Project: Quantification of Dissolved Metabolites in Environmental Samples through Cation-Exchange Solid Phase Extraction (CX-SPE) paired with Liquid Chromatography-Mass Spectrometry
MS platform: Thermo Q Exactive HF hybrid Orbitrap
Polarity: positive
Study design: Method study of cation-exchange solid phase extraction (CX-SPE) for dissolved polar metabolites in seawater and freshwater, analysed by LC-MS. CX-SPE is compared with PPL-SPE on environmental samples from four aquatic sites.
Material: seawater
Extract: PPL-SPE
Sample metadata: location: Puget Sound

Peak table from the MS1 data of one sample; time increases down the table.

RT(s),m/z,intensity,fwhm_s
100,354.191,1.3e5,27
100,327.191,1.3e5,14
100,207.159,1.3e5,7
100,236.149,1.3e5,7
100,267.159,1.2e5,19
100,388.233,1.2e5,22
100,235.132,1.2e5,14
100,418.244,1.2e5,20
100,326.254,1.1e5,11
100,401.228,1.0e5,24
100,243.159,1.0e5,12
100,264.180,9.9e4,7
100,249.148,9.7e4,14
100,360.165,9.6e4,20
100,366.191,9.4e4,25
100,279.170,9.3e4,7
100,341.207,9.1e4,22
100,352.175,9.0e4,24
100,285.133,9.0e4,23
100,340.212,8.7e4,24
100,323.149,8.5e4,32
100,353.207,8.4e4,28
100,418.208,8.2e4,18
100,293.138,8.1e4,24
100,384.238,8.1e4,30
100,402.270,8.0e4,8
100,270.170,7.9e4,8
100,395.217,7.7e4,31
100,325.164,7.6e4,19
100,315.180,7.6e4,10
100,279.122,7.5e4,28
100,364.233,7.2e4,9
100,324.180,7.1e4,22
100,323.185,6.8e4,14
100,335.149,6.7e4,15
100,339.180,6.7e4,19
100,215.164,6.6e4,12
100,251.164,6.5e4,20
100,445.254,6.5e4,15
100,117.070,6.5e4,6
100,409.233,6.4e4,13
100,366.227,6.4e4,12
100,269.138,1.7e5,18
100,271.165,1.7e5,10
100,253.143,1.6e5,15
100,125.096,1.6e5,18
100,387.212,1.5e5,20
100,281.138,1.5e5,21
100,372.202,1.4e5,27
100,177.091,1.4e5,17
100,298.186,1.3e5,9
100,147.102,1.3e5,6
100,219.123,1.3e5,7
100,163.112,1.3e5,18
100,163.075,1.3e5,17
100,404.228,1.2e5,19
100,382.222,1.1e5,23
100,175.112,1.1e5,18
100,338.196,1.1e5,20
100,358.243,1.1e5,10
100,150.128,9.8e4,8
100,416.228,9.5e4,22
100,187.097,9.2e4,22
100,374.253,8.6e4,15
100,342.211,8.4e4,10
100,315.110,7.9e4,6
100,404.192,7.6e4,20
100,387.249,7.6e4,15
100,283.117,7.2e4,29
100,372.165,7.1e4,17
100,352.212,7.0e4,22
100,307.154,6.5e4,18
100,191.143,6.2e4,13
100,249.112,6.2e4,10
100,244.118,6.1e4,11
102,99.044,1.1e5,13
102,312.180,1.1e5,24
102,204.160,9.8e4,7
102,237.133,1.9e5,8
102,89.060,1.8e5,8
102,209.154,1.4e5,23
102,564.359,1.1e5,13
102,267.122,1.1e5,23
102,144.138,1.0e5,12
102,149.060,8.5e4,21
102,256.154,7.9e4,17
102,338.160,6.4e4,25
103,202.107,1.8e5,8
103,164.107,1.8e5,10
103,286.165,1.8e5,22
103,254.160,1.8e5,8
103,314.217,1.7e5,9
103,243.123,1.6e5,17
103,241.107,1.6e5,15
103,257.149,1.4e5,17
103,273.133,1.2e5,11
103,232.191,1.2e5,9
103,191.107,1.2e5,19
103,295.116,1.2e5,11
103,326.196,1.1e5,22
